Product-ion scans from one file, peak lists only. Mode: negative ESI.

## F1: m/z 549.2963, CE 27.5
(79.957, 2)
(96.960, 100)

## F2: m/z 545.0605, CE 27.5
(79.957, 2)
(96.960, 100)

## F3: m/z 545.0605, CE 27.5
(79.957, 2)
(96.960, 100)

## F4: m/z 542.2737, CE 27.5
(59.014, 5)
(61.988, 28)
(71.014, 6)
(111.008, 4)
(159.030, 8)
(344.245, 21)
(346.256, 4)
(506.297, 100)
(507.301, 6)
(542.273, 58)

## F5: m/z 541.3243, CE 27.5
(60.993, 14)
(78.959, 3)
(88.988, 100)
(89.024, 4)
(96.960, 2)
(152.996, 3)
(207.103, 3)
(225.113, 4)

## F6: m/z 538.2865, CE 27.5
(61.988, 100)

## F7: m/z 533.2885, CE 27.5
(78.959, 7)
(110.985, 6)
(167.011, 2)
(185.022, 5)
(199.134, 20)
(279.197, 8)
(347.259, 6)
(365.270, 100)
(366.273, 5)
(533.288, 26)

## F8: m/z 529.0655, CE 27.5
(79.957, 3)
(96.960, 100)

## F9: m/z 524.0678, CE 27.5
(59.014, 4)
(61.988, 3)
(71.014, 3)
(85.029, 2)
(133.030, 4)
(151.004, 3)
(227.129, 4)
(285.040, 100)
(286.043, 4)
(461.072, 43)

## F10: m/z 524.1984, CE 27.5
(61.988, 100)

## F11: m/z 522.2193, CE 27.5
(59.014, 2)
(61.988, 100)
(191.056, 2)

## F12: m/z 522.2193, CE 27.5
(61.988, 100)

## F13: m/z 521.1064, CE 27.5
(147.045, 11)
(173.061, 7)
(187.076, 16)
(189.056, 17)
(201.055, 19)
(219.066, 15)
(221.045, 11)
(263.056, 19)
(323.077, 100)
(521.106, 50)

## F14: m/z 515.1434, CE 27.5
(59.014, 5)
(79.957, 2)
(96.960, 100)

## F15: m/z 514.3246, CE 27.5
(61.988, 100)

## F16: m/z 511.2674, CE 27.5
(59.014, 89)
(61.988, 67)
(87.914, 38)
(239.202, 63)
(275.201, 100)
(372.182, 44)
(376.054, 49)
(376.292, 55)
(506.600, 41)

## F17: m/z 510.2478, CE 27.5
(61.988, 11)
(69.977, 4)
(69.980, 5)
(78.959, 5)
(88.988, 4)
(185.022, 7)
(279.233, 100)
(281.248, 6)
(282.251, 7)
(447.251, 32)

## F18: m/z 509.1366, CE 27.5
(96.020, 3)
(124.015, 19)
(152.011, 2)
(167.021, 100)
(168.066, 3)

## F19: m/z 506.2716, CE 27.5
(59.014, 3)
(61.988, 100)

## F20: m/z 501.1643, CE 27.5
(79.957, 3)
(93.034, 3)
(96.960, 100)
(98.956, 4)
(119.050, 5)
(163.040, 4)
(173.046, 6)
(237.092, 4)
(283.097, 4)
(327.087, 13)

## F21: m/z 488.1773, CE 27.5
(59.014, 10)
(61.988, 100)
(119.050, 2)
(209.118, 2)
(210.121, 3)

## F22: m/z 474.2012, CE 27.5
(79.957, 2)
(96.960, 100)

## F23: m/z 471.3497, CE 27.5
(59.014, 1)
(61.988, 2)
(423.329, 1)
(471.348, 100)

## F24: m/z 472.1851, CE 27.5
(61.988, 14)
(79.957, 3)
(96.960, 100)

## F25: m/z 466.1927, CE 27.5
(61.988, 100)
(173.046, 3)
(192.013, 4)
(248.038, 11)
(292.028, 4)

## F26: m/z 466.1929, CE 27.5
(61.988, 100)
(187.076, 3)
(275.092, 8)
(449.145, 3)

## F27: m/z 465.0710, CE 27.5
(59.014, 8)
(61.988, 4)
(71.014, 3)
(79.957, 3)
(89.024, 3)
(96.960, 100)
(191.056, 3)
(248.038, 3)
(405.213, 6)

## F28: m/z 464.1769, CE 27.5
(59.014, 10)
(61.988, 100)
(89.024, 2)
(96.960, 30)
(191.056, 3)

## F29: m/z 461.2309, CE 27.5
(59.014, 14)
(71.005, 5)
(78.959, 8)
(135.030, 10)
(156.141, 6)
(207.103, 10)
(225.113, 9)
(285.040, 100)
(293.213, 16)
(458.293, 5)

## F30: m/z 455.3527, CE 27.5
(407.333, 1)
(455.353, 100)

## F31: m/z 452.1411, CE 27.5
(59.014, 2)
(61.988, 100)
(96.960, 22)

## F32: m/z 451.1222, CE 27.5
(59.014, 4)
(71.014, 3)
(89.024, 4)
(101.025, 2)
(108.902, 100)
(415.146, 23)
(451.122, 28)

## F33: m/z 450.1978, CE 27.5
(59.014, 5)
(61.988, 100)
(159.045, 2)
(173.046, 2)
(187.076, 4)
(188.080, 5)
(191.056, 3)
(232.105, 3)
(275.092, 8)
(276.096, 17)

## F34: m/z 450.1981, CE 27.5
(59.014, 3)
(61.988, 100)
(173.045, 3)
(191.056, 3)
(276.096, 2)

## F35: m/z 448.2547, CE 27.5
(59.014, 6)
(61.988, 100)
(78.959, 8)
(96.960, 3)
(152.996, 12)
(160.842, 4)
(173.045, 2)
(211.134, 3)
(212.138, 5)
(328.053, 2)

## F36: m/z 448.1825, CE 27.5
(59.014, 5)
(61.988, 100)
(187.077, 2)
(275.092, 8)

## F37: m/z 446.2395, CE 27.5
(59.014, 2)
(61.988, 100)

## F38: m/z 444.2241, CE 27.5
(59.014, 5)
(61.988, 100)
(113.024, 4)
(269.046, 12)

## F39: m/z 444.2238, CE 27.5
(59.014, 3)
(61.988, 100)
(96.960, 2)
(269.046, 6)

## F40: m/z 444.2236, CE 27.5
(59.014, 19)
(61.988, 100)
(96.960, 9)
(113.025, 2)
(269.046, 7)
(311.223, 5)

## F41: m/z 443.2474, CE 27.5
(159.085, 4)
(277.075, 2)
(357.137, 3)
(359.153, 100)
(360.155, 12)
(427.216, 50)
(428.216, 7)
(443.247, 13)

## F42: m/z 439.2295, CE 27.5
(61.988, 100)
(96.960, 6)

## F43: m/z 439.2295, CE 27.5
(61.988, 100)
(96.960, 7)

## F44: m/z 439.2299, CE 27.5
(61.988, 100)
(96.960, 9)

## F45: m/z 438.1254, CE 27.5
(61.988, 100)
(96.960, 29)

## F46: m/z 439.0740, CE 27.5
(78.959, 19)
(79.957, 2)
(96.960, 100)
(96.970, 40)

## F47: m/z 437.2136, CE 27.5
(61.988, 100)
(96.960, 3)

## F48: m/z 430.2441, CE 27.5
(59.014, 12)
(61.988, 100)
(96.960, 68)
(97.959, 2)
(98.956, 5)
(99.926, 2)
(311.057, 2)

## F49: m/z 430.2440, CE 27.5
(59.014, 7)
(61.988, 100)
(70.056, 3)
(96.960, 40)
(99.926, 2)

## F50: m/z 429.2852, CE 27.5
(59.014, 100)

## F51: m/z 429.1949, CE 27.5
(99.926, 5)
(100.934, 5)
(115.921, 100)
(116.921, 4)
(116.929, 6)
(172.955, 5)
(429.195, 6)

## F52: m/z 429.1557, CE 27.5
(59.014, 3)
(96.960, 100)

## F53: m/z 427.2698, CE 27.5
(59.014, 100)

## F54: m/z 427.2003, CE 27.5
(59.014, 3)
(78.959, 4)
(79.957, 3)
(96.960, 100)
(265.076, 4)
(267.091, 7)
(309.102, 3)
(329.233, 5)
(427.201, 8)

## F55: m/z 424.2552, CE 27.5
(78.959, 6)
(110.985, 5)
(167.012, 3)
(185.022, 3)
(255.233, 29)
(256.236, 100)
(257.239, 4)
(424.255, 15)

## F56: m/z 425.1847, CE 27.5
(78.959, 5)
(79.957, 3)
(96.960, 100)
(173.045, 2)
(267.091, 2)
(425.188, 2)

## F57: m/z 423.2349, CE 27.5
(59.014, 8)
(61.988, 100)
(71.014, 2)
(173.045, 3)
(191.056, 4)

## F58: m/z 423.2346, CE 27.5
(59.014, 2)
(61.988, 100)

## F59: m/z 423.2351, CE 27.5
(59.014, 3)
(61.988, 100)
(173.046, 2)

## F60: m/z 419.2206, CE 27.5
(60.730, 18)
(69.800, 100)
(82.081, 18)
(88.988, 47)
(131.240, 19)
(165.638, 19)
(223.175, 22)

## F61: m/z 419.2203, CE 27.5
(59.014, 63)
(61.988, 77)
(70.928, 33)
(70.932, 67)
(85.942, 29)
(87.009, 45)
(173.045, 47)
(185.157, 36)
(401.232, 100)

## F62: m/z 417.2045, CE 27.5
(59.014, 40)
(69.496, 100)
(71.846, 13)
(160.314, 13)
(201.849, 15)
(221.439, 17)
(285.547, 14)
(293.765, 14)

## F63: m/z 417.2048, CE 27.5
(59.014, 100)
(61.988, 49)
(101.887, 13)
(137.920, 14)
(177.170, 14)
(394.098, 15)

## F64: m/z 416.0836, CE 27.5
(59.014, 5)
(61.988, 100)
(173.046, 3)
(191.056, 2)
(199.134, 2)

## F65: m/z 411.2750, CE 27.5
(59.014, 100)
(69.281, 8)
(98.206, 2)

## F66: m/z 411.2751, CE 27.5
(59.014, 100)

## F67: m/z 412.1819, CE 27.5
(59.014, 6)
(61.988, 100)
(162.032, 5)
(173.045, 4)
(177.055, 5)
(191.056, 3)

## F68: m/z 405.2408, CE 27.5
(54.741, 25)
(56.382, 24)
(61.988, 34)
(68.221, 23)
(70.144, 100)
(70.148, 30)
(78.414, 25)
(114.329, 24)
(135.146, 24)
(249.083, 29)

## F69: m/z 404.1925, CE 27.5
(61.988, 100)

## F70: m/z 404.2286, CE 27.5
(61.988, 100)

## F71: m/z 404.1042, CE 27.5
(61.988, 100)

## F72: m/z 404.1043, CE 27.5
(61.988, 100)

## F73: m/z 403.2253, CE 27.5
(59.014, 25)
(79.957, 92)
(95.097, 12)
(96.960, 100)
(142.860, 10)
(191.038, 15)
(280.335, 10)

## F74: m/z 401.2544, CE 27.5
(59.014, 100)

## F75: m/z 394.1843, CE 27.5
(61.988, 100)
(394.184, 5)

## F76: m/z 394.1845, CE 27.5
(61.988, 100)
(312.225, 2)
(394.184, 4)

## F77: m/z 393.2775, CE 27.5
(50.124, 41)
(61.988, 100)
(64.430, 51)
(70.639, 93)
(70.642, 70)
(82.161, 46)
(96.960, 51)
(98.205, 82)
(169.735, 50)
(356.633, 52)

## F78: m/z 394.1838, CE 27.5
(61.988, 100)
(309.206, 2)
(394.185, 5)

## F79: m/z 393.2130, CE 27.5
(59.014, 100)
(96.960, 3)

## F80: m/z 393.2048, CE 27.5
(78.959, 30)
(110.985, 48)
(152.996, 4)
(185.022, 100)
(225.186, 32)
(226.190, 2)
(393.204, 4)

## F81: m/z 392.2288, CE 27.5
(61.988, 100)

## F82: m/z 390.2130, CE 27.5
(61.988, 100)

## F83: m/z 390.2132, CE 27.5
(61.988, 100)

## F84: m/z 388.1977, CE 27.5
(61.988, 100)

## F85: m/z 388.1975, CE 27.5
(61.988, 100)

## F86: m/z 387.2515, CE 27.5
(59.014, 26)
(305.248, 100)
(306.252, 10)
(387.251, 28)

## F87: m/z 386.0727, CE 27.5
(59.014, 9)
(61.988, 100)
(71.014, 3)
(89.024, 2)
(149.024, 2)
(163.113, 2)
(209.041, 2)
(223.061, 3)
(224.065, 5)

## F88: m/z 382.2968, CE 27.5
(59.014, 100)

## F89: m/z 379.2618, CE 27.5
(61.988, 100)
(86.879, 79)
(118.979, 78)
(122.035, 73)
(128.850, 81)
(172.077, 73)

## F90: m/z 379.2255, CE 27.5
(55.084, 27)
(59.014, 100)
(61.988, 75)
(180.226, 29)
(221.150, 38)
(247.942, 29)
(249.148, 32)
(270.722, 40)

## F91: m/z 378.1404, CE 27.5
(59.014, 5)
(61.988, 100)
(197.118, 11)
(241.109, 2)
(315.144, 16)

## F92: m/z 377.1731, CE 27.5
(59.014, 8)
(61.988, 100)
(71.014, 4)
(96.960, 2)
(109.066, 3)
(207.103, 4)
(295.219, 5)
(317.201, 4)
(340.995, 2)

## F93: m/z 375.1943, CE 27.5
(59.014, 100)
(61.988, 11)
(117.983, 9)
(171.102, 8)
(174.993, 16)
(217.003, 82)
(285.040, 9)
(289.180, 17)
(307.192, 16)
(339.217, 25)

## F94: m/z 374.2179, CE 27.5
(61.988, 100)
(70.700, 2)

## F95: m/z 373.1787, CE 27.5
(59.014, 100)
(61.988, 55)
(72.016, 14)
(95.968, 15)
(96.960, 41)
(162.197, 15)
(173.043, 17)
(192.958, 19)
(265.193, 15)

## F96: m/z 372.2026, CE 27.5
(61.988, 100)
(70.561, 2)

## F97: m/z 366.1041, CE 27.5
(61.988, 100)

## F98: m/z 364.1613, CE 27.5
(61.988, 100)

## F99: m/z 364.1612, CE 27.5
(61.988, 100)
(96.960, 5)

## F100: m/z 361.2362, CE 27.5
(59.014, 19)
(279.233, 100)
(280.236, 12)
(361.236, 22)

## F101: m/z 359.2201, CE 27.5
(59.014, 24)
(277.217, 100)
(278.221, 11)
(359.220, 24)

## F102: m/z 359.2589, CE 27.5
(59.014, 1)
(359.259, 100)

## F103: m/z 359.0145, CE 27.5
(59.014, 83)
(157.035, 3)
(174.992, 20)
(201.025, 24)
(202.027, 3)
(217.003, 100)
(218.006, 4)
(359.015, 8)

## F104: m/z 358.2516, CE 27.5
(59.014, 100)
(71.014, 32)
(89.024, 36)
(119.051, 35)
(253.315, 29)

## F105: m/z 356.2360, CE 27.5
(59.014, 88)
(61.988, 100)
(83.014, 64)
(85.049, 44)
(96.081, 43)
(102.867, 46)
(319.397, 45)
(321.243, 100)

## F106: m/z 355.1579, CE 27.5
(99.926, 51)
(100.926, 3)
(100.934, 2)
(115.921, 29)
(116.929, 100)
(117.929, 6)
(199.007, 5)
(355.158, 73)

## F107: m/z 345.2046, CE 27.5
(59.014, 27)
(263.201, 100)
(264.205, 9)
(345.204, 22)

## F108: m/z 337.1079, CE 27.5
(96.960, 100)
(163.040, 6)
(235.071, 5)
(279.058, 36)
(291.058, 16)
(306.080, 12)
(307.052, 45)
(307.090, 9)
(321.066, 6)
(322.074, 22)

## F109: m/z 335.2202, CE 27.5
(59.014, 57)
(99.006, 10)
(113.993, 3)
(142.996, 3)
(253.217, 100)
(254.221, 9)
(335.220, 96)

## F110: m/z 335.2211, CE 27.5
(59.014, 19)
(253.217, 100)
(254.221, 8)
(335.220, 25)

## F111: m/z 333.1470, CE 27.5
(54.767, 10)
(59.014, 31)
(71.567, 19)
(96.960, 100)

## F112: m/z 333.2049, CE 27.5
(59.014, 21)
(251.202, 100)
(252.205, 10)
(333.205, 23)

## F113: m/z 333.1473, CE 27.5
(59.014, 7)
(96.960, 100)

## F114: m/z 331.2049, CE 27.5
(59.014, 27)
(71.014, 3)
(78.959, 3)
(89.025, 2)
(152.996, 5)
(249.186, 100)
(250.189, 9)

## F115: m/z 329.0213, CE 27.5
(59.014, 41)
(117.004, 4)
(159.015, 61)
(160.016, 4)
(168.999, 3)
(170.978, 5)
(187.010, 100)
(188.005, 11)
(201.025, 14)
(329.022, 4)

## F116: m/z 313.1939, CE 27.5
(59.014, 67)
(89.024, 43)
(99.008, 34)
(112.988, 60)
(119.049, 30)
(122.914, 33)
(185.009, 29)
(240.052, 28)
(253.092, 100)
(308.840, 35)

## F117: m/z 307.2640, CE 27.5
(59.013, 1)
(135.045, 1)
(307.264, 100)

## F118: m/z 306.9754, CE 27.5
(61.988, 100)
(161.989, 2)
(163.987, 3)
(164.964, 53)
(165.965, 3)
(206.974, 20)
(306.974, 18)

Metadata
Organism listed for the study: Broussonetia papyrifera
Instrument: Q Exactive
Title: Reference metabolome of Broussonetia papyrifera, several tissues, redundant spectra removed
